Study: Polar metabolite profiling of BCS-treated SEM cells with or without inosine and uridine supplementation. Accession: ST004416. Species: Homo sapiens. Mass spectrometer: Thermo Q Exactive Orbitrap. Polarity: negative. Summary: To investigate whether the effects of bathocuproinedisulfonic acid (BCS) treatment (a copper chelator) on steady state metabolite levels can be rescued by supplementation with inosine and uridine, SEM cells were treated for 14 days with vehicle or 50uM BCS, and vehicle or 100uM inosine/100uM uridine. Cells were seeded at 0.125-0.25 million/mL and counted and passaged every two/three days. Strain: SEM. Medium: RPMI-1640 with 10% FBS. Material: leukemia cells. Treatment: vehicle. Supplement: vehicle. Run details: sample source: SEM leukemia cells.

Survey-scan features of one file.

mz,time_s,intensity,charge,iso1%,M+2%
297.047,854,1.7e4,-,-,-
138.972,854,1.5e4,-,-,-
134.896,855,1.1e5,-,-,-
270.976,855,5.3e4,-,-,-
126.987,855,1.8e4,-,-,-
80.965,856,5.8e5,-,-,-
263.041,856,2.7e4,-,-,-
201.982,856,2.6e4,-,-,-
143.917,856,2.3e4,-,-,-
183.000,856,2.2e4,-,-,-
119.000,858,2.2e5,-,-,-
117.930,858,7.8e4,-,-,-
112.989,859,2.3e5,-,-,-
256.978,859,3.8e4,-,-,-
197.997,859,3.7e4,-,-,-
239.140,859,3.3e4,-,-,-
276.016,859,2.3e4,-,-,-
85.004,859,2.3e4,-,-,-
172.963,859,1.5e4,-,-,-
128.037,860,8.4e5,-,-,-
233.925,860,3.1e4,-,-,-
190.984,860,2.5e4,-,-,-
635.093,860,2.0e4,-,-,-
199.098,860,1.7e4,-,-,-
243.180,861,2.2e4,-,-,-
609.096,861,1.8e4,-,-,-
327.180,862,1.7e4,-,-,-
373.041,865,1.2e5,1,23,-
164.985,865,2.8e4,-,-,-
127.005,866,4.9e5,-,-,-
507.063,866,7.6e4,-,-,-
260.929,866,2.3e4,-,-,-
77.970,866,2.1e4,-,-,-
380.047,866,1.9e4,-,-,-
394.944,867,4.8e4,-,-,-
214.072,867,1.8e4,-,-,-
112.989,868,2.1e5,-,-,-
235.954,868,2.4e4,-,-,-
228.161,870,2.1e4,-,-,-
313.020,871,3.0e4,-,-,-
351.057,871,3.0e4,-,-,-
175.036,871,2.9e4,-,-,-
197.997,871,2.8e4,-,-,-
174.965,871,2.7e4,-,-,-
330.980,871,1.7e4,-,-,-
145.016,872,5.5e5,-,-,-
356.026,872,4.6e4,-,-,-
541.067,872,3.4e4,-,-,-
293.997,872,2.3e4,-,-,-
225.005,872,2.3e4,-,-,-
127.005,873,4.8e5,-,-,-
273.942,873,5.5e4,-,-,-
286.912,873,2.1e4,-,-,-
176.934,873,1.6e4,-,-,-
138.021,875,4.5e5,-,-,-
101.025,875,2.9e5,-,-,-
291.953,875,5.5e4,-,-,-
533.078,875,2.1e4,-,-,-
445.062,875,2.0e4,-,-,-
391.982,875,1.9e4,-,-,-
169.099,875,1.9e4,-,-,-
184.992,875,1.7e4,-,-,-
381.969,876,6.6e4,-,-,-
385.042,876,2.1e4,-,-,-
336.869,876,1.8e4,-,-,-
201.041,876,1.7e4,-,-,-
136.941,877,2.1e4,-,-,-
287.953,877,2.1e4,-,-,-
144.977,877,1.9e4,-,-,-
277.144,877,1.9e4,-,-,-
224.057,878,2.1e4,-,-,-
175.019,879,5.1e4,-,-,-
350.861,879,3.5e4,-,-,-
215.003,879,2.3e4,-,-,-
188.021,879,2.1e4,-,-,-
156.003,879,1.8e4,-,-,-
112.989,881,2.2e5,-,-,-
94.984,881,2.6e4,-,-,-
289.028,881,2.1e4,-,-,-
204.031,881,2.0e4,-,-,-
164.029,881,2.0e4,-,-,-
174.910,881,1.8e4,-,-,-
239.020,881,1.6e4,-,-,-
80.965,882,6.1e5,-,-,-
127.005,882,4.6e5,-,-,-
138.021,882,4.2e5,-,-,-
320.896,882,5.7e4,-,-,-
192.912,882,5.5e4,-,-,-
222.983,882,2.6e4,-,-,-
477.052,882,2.5e4,-,-,-
468.958,882,2.2e4,-,-,-
240.871,882,2.2e4,-,-,-
207.013,882,2.0e4,-,-,-
103.041,882,1.7e4,-,-,-
145.016,883,5.5e5,-,-,-
185.988,883,1.3e5,-,-,-
395.173,883,2.2e4,-,-,-
207.030,883,2.1e4,-,-,-
256.940,883,1.8e4,-,-,-
492.932,883,1.7e4,-,-,-
231.973,883,1.7e4,-,-,-
118.024,883,1.5e4,-,-,-
254.982,884,6.4e5,1,7,5
229.977,884,3.6e5,-,-,-
195.907,884,1.7e5,-,-,-
273.883,884,5.3e4,-,-,-
384.003,884,3.8e4,-,-,-
395.000,884,3.3e4,-,-,-
442.962,884,2.9e4,-,-,-
242.961,884,2.7e4,-,-,-
127.041,884,2.4e4,-,-,-
319.031,884,2.3e4,-,-,-
112.989,885,2.0e5,-,-,-
275.041,885,8.1e4,-,-,-
305.015,885,3.1e4,-,-,-
193.025,885,3.0e4,-,-,-
166.024,885,2.2e4,-,-,-
271.473,885,2.1e4,-,-,-
431.047,885,2.0e4,-,-,-
572.000,885,1.9e4,-,-,-
74.994,887,4.2e4,-,-,-
138.021,888,3.9e5,-,-,-
108.004,888,3.3e4,-,-,-
238.892,888,2.8e4,-,-,-
360.888,888,2.2e4,-,-,-
156.956,888,2.1e4,-,-,-
80.965,889,5.6e5,-,-,-
298.914,889,7.7e4,-,-,-
136.005,889,2.6e4,-,-,-
369.004,889,2.2e4,-,-,-
102.020,889,2.0e4,-,-,-
280.903,890,4.1e4,-,-,-
371.974,890,2.9e4,-,-,-
100.012,890,2.6e4,-,-,-
252.994,890,1.9e4,-,-,-
219.042,890,1.9e4,-,-,-
145.016,892,4.9e5,-,-,-
417.067,892,5.1e4,-,-,-
479.068,892,4.3e4,-,-,-
233.925,892,2.7e4,-,-,-
260.918,892,2.4e4,-,-,-
379.052,892,2.4e4,-,-,-
286.912,892,2.3e4,-,-,-
213.187,892,2.3e4,-,-,-
155.990,892,2.1e4,-,-,-
287.041,893,3.6e4,-,-,-
230.980,893,3.1e4,-,-,-
398.967,893,2.0e4,-,-,-
241.965,893,1.4e4,-,-,-
220.937,894,5.2e4,-,-,-
297.917,894,2.3e4,-,-,-
261.061,894,2.2e4,-,-,-
104.036,894,1.6e4,-,-,-
305.051,895,2.3e4,-,-,-
124.005,896,2.8e4,-,-,-
194.047,896,2.1e4,-,-,-
419.047,896,1.9e4,-,-,-
138.972,896,1.7e4,-,-,-
112.989,898,2.0e5,-,-,-
380.862,898,2.6e4,-,-,-
503.048,898,2.3e4,-,-,-
377.036,898,2.3e4,-,-,-
131.073,898,2.2e4,-,-,-
430.864,898,1.7e4,-,-,-
80.965,899,5.9e5,-,-,-
89.024,899,3.7e5,-,-,-
378.988,899,1.4e5,1,17,-
494.890,899,4.1e4,-,-,-
143.036,899,2.9e4,-,-,-
126.987,899,2.9e4,-,-,-
185.156,899,2.8e4,-,-,-
170.997,899,2.7e4,-,-,-
269.212,899,2.3e4,-,-,-
134.917,899,2.0e4,-,-,-
128.039,899,1.9e4,-,-,-
391.981,899,1.7e4,-,-,-
194.911,900,1.7e4,-,-,-
127.005,901,4.5e5,-,-,-
325.911,901,2.2e4,-,-,-
103.041,901,2.0e4,-,-,-
153.994,901,1.8e4,-,-,-
135.031,902,1.4e6,-,-,-
138.021,902,4.6e5,-,-,-
112.989,902,2.0e5,-,-,-
198.955,902,1.5e5,-,-,-
88.040,902,2.9e4,-,-,-
263.475,902,2.5e4,-,-,-
289.029,902,2.4e4,-,-,-
492.932,902,1.9e4,-,-,-
366.987,902,1.7e4,-,-,-
412.955,904,1.4e6,1,18,2
410.931,904,9.8e4,-,-,-
167.977,904,9.1e4,-,-,-
510.886,904,6.3e4,1,34,-
156.956,904,2.5e4,-,-,-
237.004,904,2.3e4,-,-,-
144.977,904,2.2e4,-,-,-
407.902,904,1.9e4,-,-,-
213.988,904,1.8e4,-,-,-
426.955,905,2.0e5,1,16,-
257.925,905,5.0e4,-,-,-
275.979,905,2.8e4,-,-,-
150.003,905,2.8e4,-,-,-
488.937,905,2.7e4,-,-,-
375.038,905,1.9e4,-,-,-
822.930,906,3.8e4,-,-,-
102.742,906,3.2e4,-,-,-
508.927,906,3.1e4,-,-,-
169.989,906,2.4e4,-,-,-
207.013,906,2.4e4,-,-,-
176.934,906,2.3e4,-,-,-
228.161,906,2.1e4,-,-,-
335.902,906,2.1e4,-,-,-
112.989,907,1.7e5,-,-,-
212.974,907,1.4e5,-,-,-
322.980,907,1.4e5,-,-,-
135.046,907,2.6e4,-,-,-
189.041,907,2.2e4,-,-,-
151.052,907,2.2e4,-,-,-
454.923,907,2.2e4,-,-,-
268.046,909,3.9e4,-,-,-
414.950,909,3.6e4,-,-,-
806.935,909,3.0e4,-,-,-
533.059,909,2.8e4,-,-,-
118.031,909,1.9e4,-,-,-
168.980,909,1.8e4,-,-,-
378.871,909,1.7e4,-,-,-
420.855,909,1.6e4,-,-,-
308.989,909,1.5e4,-,-,-
432.942,910,5.1e4,-,-,-
124.005,910,3.0e4,-,-,-
410.737,910,2.9e4,-,-,-
411.177,910,2.5e4,-,-,-
90.971,910,2.4e4,-,-,-
281.249,910,1.8e4,-,-,-
355.042,910,1.8e4,-,-,-
172.963,910,1.6e4,-,-,-
127.005,911,4.1e5,-,-,-
167.059,911,2.0e4,-,-,-
607.939,911,1.8e4,-,-,-
166.052,911,1.7e4,-,-,-
225.005,912,3.0e4,-,-,-
123.058,912,2.0e4,-,-,-
125.902,913,2.9e4,-,-,-
481.977,913,2.3e4,-,-,-
102.020,913,1.8e4,-,-,-
131.073,913,1.8e4,-,-,-
371.974,915,2.8e4,-,-,-
94.977,915,2.6e4,-,-,-
215.003,915,2.4e4,-,-,-
312.894,915,2.0e4,-,-,-
80.965,916,5.6e5,-,-,-
127.005,916,4.3e5,-,-,-
145.016,916,4.3e5,-,-,-
99.009,916,4.1e5,-,-,-
112.989,916,2.2e5,-,-,-
228.999,916,1.2e5,-,-,-
365.975,916,2.4e4,-,-,-
297.917,916,2.1e4,-,-,-
134.917,916,1.9e4,-,-,-
334.998,916,1.7e4,-,-,-
309.916,917,3.1e4,-,-,-
398.956,917,3.1e4,-,-,-
288.975,917,3.0e4,-,-,-
341.109,917,2.5e4,-,-,-
77.970,917,2.4e4,-,-,-
156.003,917,2.1e4,-,-,-
414.845,917,1.7e4,-,-,-
314.006,918,3.1e4,-,-,-
277.145,918,2.0e4,-,-,-
271.987,919,9.3e4,-,-,-
175.018,919,5.0e4,-,-,-
333.010,919,2.7e4,-,-,-
317.015,919,2.1e4,-,-,-
273.025,919,1.9e4,-,-,-
145.016,921,4.5e5,-,-,-
269.131,921,2.1e4,-,-,-
201.041,921,1.9e4,-,-,-
115.008,921,1.5e4,-,-,-
210.034,922,2.1e4,-,-,-
395.174,922,2.1e4,-,-,-
213.187,922,1.9e4,-,-,-
95.005,922,1.7e4,-,-,-
149.047,922,1.6e4,-,-,-
277.943,923,1.8e5,-,-,-
335.008,923,7.5e4,-,-,-
207.013,923,3.0e4,-,-,-
253.002,923,3.0e4,-,-,-
550.919,923,2.7e4,-,-,-
138.972,923,2.5e4,-,-,-
277.057,923,2.4e4,-,-,-
293.997,923,2.0e4,-,-,-
128.037,924,7.6e5,-,-,-
87.009,924,3.3e5,-,-,-
444.948,924,3.1e5,1,18,14
258.921,924,1.7e5,-,-,-
141.003,924,1.0e5,-,-,-
184.992,924,4.3e4,-,-,-
222.983,924,2.5e4,-,-,-
175.087,924,2.5e4,-,-,-
185.010,924,2.4e4,-,-,-
365.009,924,2.3e4,-,-,-
274.950,924,2.2e4,-,-,-
289.029,924,2.2e4,-,-,-
199.955,924,1.8e4,-,-,-
201.982,925,2.9e4,-,-,-
182.994,925,2.6e4,-,-,-
145.985,925,2.2e4,-,-,-
381.969,925,2.2e4,-,-,-
224.057,925,2.2e4,-,-,-
204.031,925,1.6e4,-,-,-
211.146,925,1.5e4,-,-,-
245.954,927,7.4e4,-,-,-
138.003,927,5.7e4,-,-,-
365.994,927,4.0e4,-,-,-
430.864,927,2.4e4,-,-,-
130.089,927,2.3e4,-,-,-
240.871,927,2.3e4,-,-,-
178.935,927,2.1e4,-,-,-
336.898,928,6.4e4,-,-,-
444.965,928,6.3e4,-,-,-
487.200,928,2.4e4,-,-,-
168.083,928,2.3e4,-,-,-
351.057,928,2.1e4,-,-,-
169.099,928,2.0e4,-,-,-
310.878,929,2.1e4,-,-,-
196.911,929,1.8e4,-,-,-
214.072,929,1.8e4,-,-,-
85.004,929,1.7e4,-,-,-
139.010,929,1.5e4,-,-,-
175.018,930,4.7e4,-,-,-
780.965,930,3.1e4,-,-,-
499.149,930,2.8e4,-,-,-
276.932,930,2.8e4,-,-,-
126.906,930,2.1e4,-,-,-
132.032,930,1.8e4,-,-,-
261.062,930,1.7e4,-,-,-
282.993,932,3.8e4,-,-,-
233.925,932,3.2e4,-,-,-
408.003,932,3.1e4,-,-,-
339.057,932,2.8e4,-,-,-
380.863,932,1.7e4,-,-,-
137.942,932,1.5e4,-,-,-
128.037,933,7.7e5,-,-,-
80.965,933,5.6e5,-,-,-
485.134,933,2.9e4,-,-,-
135.972,933,2.2e4,-,-,-
77.970,933,2.2e4,-,-,-
372.958,933,2.1e4,-,-,-
177.093,933,1.8e4,-,-,-
365.036,933,1.7e4,-,-,-
428.933,934,3.7e4,-,-,-
328.031,934,2.4e4,-,-,-
284.974,934,2.4e4,-,-,-
281.249,934,2.2e4,-,-,-
395.178,934,2.2e4,-,-,-
145.016,935,4.1e5,-,-,-
359.026,935,5.4e4,-,-,-
389.976,935,4.0e4,2,63,-
297.883,935,2.4e4,-,-,-
276.016,935,2.2e4,-,-,-
183.000,935,1.6e4,-,-,-
779.962,936,1.0e5,-,-,-
572.001,936,3.5e4,-,-,-
330.980,936,2.7e4,-,-,-
337.041,936,2.4e4,-,-,-
279.939,936,2.3e4,-,-,-
297.917,936,1.8e4,-,-,-
492.932,936,1.6e4,-,-,-
197.997,938,2.6e4,-,-,-
174.948,938,2.0e4,-,-,-
201.005,938,2.0e4,-,-,-
275.041,938,1.6e4,-,-,-
315.000,938,1.5e4,-,-,-
586.993,939,3.2e4,-,-,-
501.216,939,2.8e4,-,-,-
468.959,939,2.5e4,-,-,-
166.045,939,2.5e4,-,-,-
450.948,939,2.3e4,-,-,-
244.994,939,2.1e4,-,-,-
219.042,939,1.7e4,-,-,-
205.000,939,1.7e4,-,-,-
260.918,939,1.7e4,-,-,-
188.987,939,1.6e4,-,-,-
389.475,940,1.1e5,-,-,-
426.022,940,2.8e4,-,-,-
781.960,940,2.3e4,-,-,-
175.036,940,2.0e4,-,-,-
360.971,940,1.8e4,-,-,-
211.146,940,1.6e4,-,-,-
398.967,941,2.2e4,-,-,-
277.144,941,2.0e4,-,-,-
298.886,941,1.8e4,-,-,-
127.053,943,1.9e4,-,-,-
184.962,944,2.5e4,-,-,-
164.985,944,1.8e4,-,-,-
401.036,944,1.5e4,-,-,-
570.998,945,1.1e5,-,-,-
394.944,945,5.6e4,-,-,-
259.921,945,3.2e4,-,-,-
